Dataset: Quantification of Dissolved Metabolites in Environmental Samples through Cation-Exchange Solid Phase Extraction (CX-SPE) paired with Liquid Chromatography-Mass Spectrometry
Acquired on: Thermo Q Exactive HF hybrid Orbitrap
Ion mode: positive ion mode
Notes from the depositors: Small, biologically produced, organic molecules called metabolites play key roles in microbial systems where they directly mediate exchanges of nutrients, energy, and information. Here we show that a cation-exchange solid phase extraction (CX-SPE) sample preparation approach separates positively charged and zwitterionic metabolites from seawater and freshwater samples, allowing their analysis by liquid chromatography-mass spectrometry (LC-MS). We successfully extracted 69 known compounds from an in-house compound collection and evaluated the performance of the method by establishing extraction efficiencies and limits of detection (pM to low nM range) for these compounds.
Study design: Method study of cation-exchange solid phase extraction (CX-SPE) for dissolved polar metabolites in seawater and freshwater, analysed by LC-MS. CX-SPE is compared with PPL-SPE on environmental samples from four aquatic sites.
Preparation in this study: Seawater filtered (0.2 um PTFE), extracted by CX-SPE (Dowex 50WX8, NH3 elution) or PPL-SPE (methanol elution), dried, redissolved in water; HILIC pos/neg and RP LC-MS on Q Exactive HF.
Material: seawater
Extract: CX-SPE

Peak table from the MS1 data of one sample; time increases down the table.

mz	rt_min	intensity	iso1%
224.100	8.75	2.4e4	-
313.143	8.75	2.1e4	-
420.108	8.75	2.0e4	-
315.301	8.75	1.8e4	-
256.107	8.77	3.6e4	-
145.986	8.77	3.0e4	-
133.063	8.77	2.5e4	-
388.124	8.77	2.3e4	-
294.202	8.78	9.3e4	-
606.141	8.78	5.1e4	-
430.022	8.78	1.9e4	-
336.147	8.78	1.7e4	-
183.965	8.80	7.2e4	-
395.053	8.80	6.6e4	-
232.062	8.80	3.3e4	-
579.277	8.80	3.1e4	-
505.221	8.80	2.5e4	-
249.124	8.80	2.5e4	-
398.126	8.80	1.8e4	-
269.035	8.80	1.7e4	-
525.653	8.81	3.3e4	-
230.248	8.81	3.3e4	-
432.238	8.81	3.2e4	-
169.109	8.81	2.6e4	-
371.092	8.81	2.5e4	-
358.162	8.81	2.3e4	-
452.322	8.81	2.0e4	-
401.207	8.81	1.9e4	-
167.118	8.81	1.9e4	-
104.107	8.81	1.8e4	-
580.687	8.81	1.7e4	-
554.632	8.81	1.7e4	-
198.149	8.81	1.6e4	-
352.259	8.81	1.6e4	-
105.045	8.83	9.5e4	-
106.053	8.83	5.6e4	-
189.020	8.83	2.5e4	-
469.705	8.83	2.3e4	-
186.222	8.83	2.0e4	-
98.985	8.83	1.9e4	-
335.158	8.83	1.8e4	-
154.086	8.83	1.8e4	-
105.034	8.83	1.5e4	-
372.961	8.83	1.4e4	-
401.248	8.84	2.0e4	-
411.261	8.84	1.9e4	-
427.155	8.84	1.9e4	-
180.102	8.86	7.7e4	-
275.277	8.86	2.3e4	-
243.150	8.86	2.0e4	-
136.971	8.86	1.9e4	-
226.211	8.86	1.8e4	-
137.071	8.86	1.6e4	-
171.076	8.86	1.6e4	-
657.255	8.88	2.4e4	-
140.034	8.88	2.2e4	-
89.108	8.88	2.2e4	-
153.066	8.88	1.8e4	-
227.139	8.89	1.9e4	-
152.071	8.89	1.6e4	-
160.097	8.91	8.4e4	-
126.078	8.91	3.0e4	-
532.721	8.91	2.3e4	-
313.996	8.91	2.0e4	-
281.150	8.91	1.8e4	-
238.108	8.91	1.6e4	-
140.071	8.91	1.6e4	-
140.107	8.92	1.5e4	-
113.046	8.94	1.9e4	-
227.175	8.94	1.7e4	-
136.021	8.95	5.2e4	-
154.098	8.97	9.5e4	-
153.114	8.97	8.4e4	-
151.098	8.97	7.5e4	-
142.098	8.97	7.4e4	-
138.103	8.97	7.3e4	-
139.098	8.97	7.0e4	-
117.103	8.97	6.9e4	-
137.082	8.97	6.8e4	-
100.051	8.97	5.2e4	-
202.108	8.97	4.6e4	-
113.083	8.97	3.8e4	-
89.035	8.97	3.4e4	-
141.113	8.97	3.1e4	-
130.061	8.97	2.9e4	-
172.109	8.97	2.8e4	-
76.076	8.97	2.8e4	-
216.124	8.97	2.4e4	-
124.040	8.97	2.3e4	-
180.113	8.97	2.2e4	-
88.022	8.97	2.0e4	-
185.129	8.97	1.9e4	-
127.062	8.97	1.9e4	-
217.107	8.97	1.7e4	-
114.055	8.97	1.6e4	-
245.150	8.97	1.4e4	-
182.081	8.98	6.8e4	-
397.974	8.98	3.2e4	-
136.076	8.98	3.1e4	-
313.144	8.98	2.6e4	-
120.056	8.98	2.2e4	-
195.113	8.98	2.2e4	-
275.104	8.98	2.2e4	-
252.025	8.98	2.0e4	-
180.109	8.98	1.7e4	-
266.173	8.98	1.7e4	-
108.045	8.98	1.6e4	-
136.994	8.98	1.5e4	-
227.086	9.00	3.5e4	-
474.646	9.00	3.4e4	-
329.280	9.00	3.4e4	-
244.118	9.00	2.0e4	-
109.102	9.00	1.7e4	-
128.071	9.00	1.7e4	-
132.066	9.00	1.6e4	-
120.081	9.00	1.6e4	-
200.103	9.00	1.6e4	-
179.035	9.02	7.2e4	-
185.165	9.02	1.6e4	-
227.225	9.03	2.4e4	-
580.687	9.03	1.8e4	-
219.047	9.03	1.8e4	-
159.030	9.03	1.8e4	-
335.158	9.03	1.5e4	-
135.044	9.05	2.3e4	-
229.199	9.05	1.9e4	-
89.108	9.05	1.7e4	-
312.041	9.05	1.6e4	-
176.139	9.06	2.5e4	-
456.156	9.06	1.9e4	-
281.150	9.06	1.8e4	-
212.323	9.06	1.6e4	-
269.035	9.06	1.6e4	-
136.022	9.08	6.0e4	-
561.083	9.08	4.6e4	-
464.993	9.08	3.7e4	-
161.038	9.08	3.1e4	-
466.991	9.08	2.6e4	-
302.306	9.08	2.2e4	-
261.121	9.08	2.1e4	-
202.180	9.08	1.9e4	-
222.076	9.08	1.8e4	-
407.050	9.08	1.7e4	-
349.994	9.09	6.4e4	-
257.150	9.09	5.3e4	-
563.080	9.09	5.1e4	-
351.991	9.09	4.9e4	-
368.601	9.09	4.5e4	-
137.071	9.09	1.7e4	-
154.086	9.09	1.6e4	-
220.133	9.09	1.6e4	-
397.398	9.09	1.5e4	-
294.032	9.11	8.3e4	-
439.211	9.11	4.8e4	-
82.945	9.11	4.6e4	-
407.953	9.11	3.0e4	-
289.176	9.11	2.5e4	-
426.559	9.11	2.1e4	-
227.139	9.11	1.9e4	-
245.113	9.11	1.8e4	-
164.136	9.11	1.6e4	-
135.102	9.11	1.4e4	-
229.072	9.11	1.4e4	-
127.050	9.11	1.4e4	-
562.082	9.13	2.7e4	-
210.113	9.13	2.3e4	-
533.102	9.13	2.3e4	-
188.128	9.13	1.6e4	-
106.053	9.14	5.1e4	-
155.082	9.14	4.6e4	-
521.217	9.14	3.3e4	-
427.557	9.14	3.2e4	-
397.580	9.14	3.0e4	-
398.578	9.14	2.5e4	-
532.103	9.14	2.4e4	-
429.198	9.14	2.3e4	-
409.950	9.14	2.0e4	-
148.112	9.14	1.8e4	-
218.103	9.14	1.7e4	-
503.625	9.14	1.6e4	-
452.322	9.14	1.6e4	-
152.045	9.16	5.8e4	-
166.053	9.16	3.7e4	-
170.076	9.16	3.1e4	-
171.068	9.16	2.3e4	-
123.081	9.16	2.1e4	-
217.107	9.16	1.6e4	-
104.107	9.17	1.7e4	-
224.128	9.19	6.4e4	-
369.599	9.19	2.3e4	-
284.161	9.19	2.0e4	-
229.199	9.19	1.9e4	-
193.002	9.19	1.7e4	-
158.096	9.19	1.6e4	-
185.129	9.20	2.1e4	-
180.109	9.20	1.6e4	-
609.667	9.20	1.6e4	-
162.102	9.20	1.5e4	-
200.103	9.20	1.5e4	-
201.087	9.22	2.0e4	-
475.644	9.22	2.0e4	-
243.150	9.22	1.7e4	-
298.176	9.22	1.6e4	-
133.064	9.24	2.6e4	-
145.986	9.24	2.5e4	-
108.081	9.24	2.1e4	-
166.086	9.24	2.0e4	-
198.149	9.24	2.0e4	-
174.087	9.24	1.9e4	-
96.058	9.24	1.8e4	-
340.619	9.25	3.0e4	-
119.090	9.25	2.6e4	-
275.104	9.25	2.4e4	-
401.248	9.25	2.0e4	-
215.088	9.25	1.9e4	-
68.050	9.25	1.9e4	-
122.060	9.25	1.9e4	-
424.123	9.25	1.9e4	-
159.031	9.25	1.8e4	-
127.062	9.25	1.7e4	-
525.105	9.25	1.6e4	-
427.155	9.25	1.5e4	-
180.113	9.25	1.4e4	-
134.081	9.27	7.0e4	-
474.144	9.27	6.9e4	-
340.123	9.27	5.3e4	-
317.171	9.27	2.7e4	-
216.067	9.27	2.5e4	-
462.143	9.27	2.4e4	-
313.143	9.27	2.2e4	-
98.097	9.27	1.6e4	-
156.991	9.27	1.5e4	-
216.095	9.28	3.1e4	-
400.888	9.28	2.1e4	-
161.092	9.28	2.1e4	-
222.113	9.28	1.9e4	-
152.071	9.30	2.4e4	-
128.071	9.30	2.0e4	-
156.102	9.31	3.1e4	-
227.219	9.31	2.1e4	-
456.156	9.31	2.0e4	-
189.020	9.31	1.9e4	-
434.039	9.31	1.8e4	-
315.301	9.31	1.7e4	-
175.098	9.31	1.6e4	-
100.051	9.31	1.4e4	-
373.095	9.31	1.4e4	-
76.103	9.33	4.3e4	-
397.974	9.33	2.6e4	-
196.097	9.33	2.2e4	-
79.042	9.33	2.2e4	-
429.198	9.33	2.1e4	-
243.134	9.33	2.1e4	-
379.592	9.33	2.0e4	-
397.580	9.33	1.9e4	-
226.211	9.33	1.8e4	-
124.112	9.33	1.7e4	-
431.148	9.33	1.6e4	-
67.030	9.33	1.4e4	-
334.202	9.34	2.6e4	-
131.126	9.34	1.8e4	-
198.186	9.34	1.5e4	-
61.042	9.34	1.4e4	-
139.098	9.36	1.5e4	-
146.081	9.38	2.1e4	-
150.112	9.38	1.9e4	-
580.687	9.38	1.9e4	-
206.103	9.38	1.6e4	-
185.165	9.39	1.8e4	-
452.321	9.41	1.8e4	-
220.133	9.41	1.7e4	-
350.612	9.41	1.5e4	-
188.129	9.41	1.4e4	-
135.102	9.41	1.4e4	-
485.135	9.42	1.6e4	-
536.165	9.42	1.6e4	-
176.139	9.44	2.0e4	-
122.060	9.44	1.8e4	-
137.071	9.44	1.6e4	-
106.066	9.46	1.5e4	-
134.118	9.46	1.5e4	-
208.118	9.47	4.8e4	-
152.057	9.47	1.7e4	-
180.044	9.47	1.7e4	-
217.107	9.47	1.5e4	-
148.112	9.49	2.1e4	-
98.097	9.49	1.9e4	-
144.081	9.49	1.7e4	-
150.091	9.49	1.5e4	-
85.051	9.49	1.5e4	-
153.066	9.49	1.5e4	-
89.108	9.50	1.9e4	-
141.074	9.50	1.3e4	-
237.076	9.52	3.2e4	-
133.063	9.52	3.2e4	-
224.092	9.52	2.7e4	-
189.020	9.52	2.1e4	-
416.215	9.52	2.0e4	-
202.180	9.52	1.8e4	-
101.079	9.52	1.5e4	-
421.173	9.54	2.3e4	-
153.102	9.54	1.7e4	-
243.134	9.54	1.7e4	-
120.081	9.54	1.7e4	-
204.123	9.55	3.2e4	-
174.113	9.55	3.1e4	-
195.088	9.55	2.7e4	-
172.097	9.55	2.3e4	-
188.092	9.55	1.9e4	-
416.373	9.55	1.7e4	-
243.150	9.55	1.6e4	-
429.198	9.57	3.1e4	-
246.243	9.57	3.1e4	-
561.209	9.57	2.4e4	-
492.237	9.57	2.2e4	-
452.322	9.57	1.6e4	-
201.124	9.57	1.6e4	-
245.150	9.57	1.4e4	-
168.065	9.57	1.4e4	-
105.045	9.58	8.4e4	-
369.102	9.58	2.5e4	-
88.022	9.58	2.0e4	-
159.031	9.58	1.8e4	-
413.266	9.58	1.6e4	-
156.991	9.58	1.4e4	-
251.055	9.60	6.4e4	-
167.093	9.60	1.9e4	-
104.107	9.60	1.7e4	-
272.152	9.60	1.7e4	-
141.066	9.60	1.7e4	-
135.102	9.60	1.7e4	-
154.086	9.60	1.6e4	-
229.199	9.60	1.6e4	-
158.118	9.60	1.4e4	-
108.045	9.60	1.4e4	-
137.107	9.62	1.9e4	-
128.071	9.62	1.7e4	-
196.060	9.62	1.6e4	-
313.143	9.63	2.6e4	-
219.047	9.63	1.6e4	-
389.601	9.63	1.4e4	-
580.688	9.65	1.6e4	-
136.076	9.65	1.6e4	-
250.178	9.65	1.5e4	-
98.985	9.66	1.8e4	-
141.102	9.66	1.6e4	-
249.124	9.66	1.4e4	-
96.058	9.66	1.4e4	-
252.049	9.68	6.8e4	-
115.051	9.68	3.8e4	-
289.176	9.68	1.9e4	-
293.039	9.68	1.6e4	-
158.096	9.68	1.5e4	-
411.261	9.68	1.5e4	-
536.165	9.68	1.4e4	-
722.510	9.69	2.4e4	-
245.113	9.69	2.2e4	-
554.733	9.69	2.1e4	-
227.183	9.69	1.3e4	-
467.147	9.71	7.2e4	-
134.081	9.71	2.6e4	-
97.065	9.71	2.3e4	-
475.705	9.71	2.1e4	-
462.143	9.71	1.7e4	-
85.040	9.71	1.4e4	-
176.092	9.73	5.5e4	-
133.063	9.73	2.6e4	-
313.996	9.73	2.0e4	-
525.106	9.73	1.7e4	-
463.136	9.73	1.7e4	-
127.050	9.73	1.5e4	-
539.227	9.74	6.9e4	-
168.077	9.74	5.1e4	-
106.053	9.74	5.1e4	-
212.901	9.74	2.6e4	-
175.108	9.74	2.5e4	-
336.180	9.74	2.3e4	-
284.160	9.74	2.0e4	-
496.221	9.74	1.8e4	-
204.124	9.74	1.7e4	-
210.076	9.74	1.7e4	-
188.128	9.74	1.5e4	-
166.086	9.76	2.2e4	-
561.209	9.76	1.9e4	-
397.580	9.76	1.7e4	-
181.097	9.76	1.5e4	-
563.079	9.77	2.0e4	-
89.060	9.77	1.9e4	-
220.133	9.77	1.7e4	-
61.042	9.77	1.6e4	-
101.108	9.77	1.6e4	-
154.050	9.79	2.1e4	-
109.102	9.79	2.0e4	-
220.154	9.79	2.0e4	-
217.089	9.79	1.9e4	-
222.113	9.79	1.6e4	-
225.087	9.79	1.6e4	-
121.076	9.80	1.8e4	-
401.248	9.82	2.0e4	-
352.260	9.82	1.8e4	-
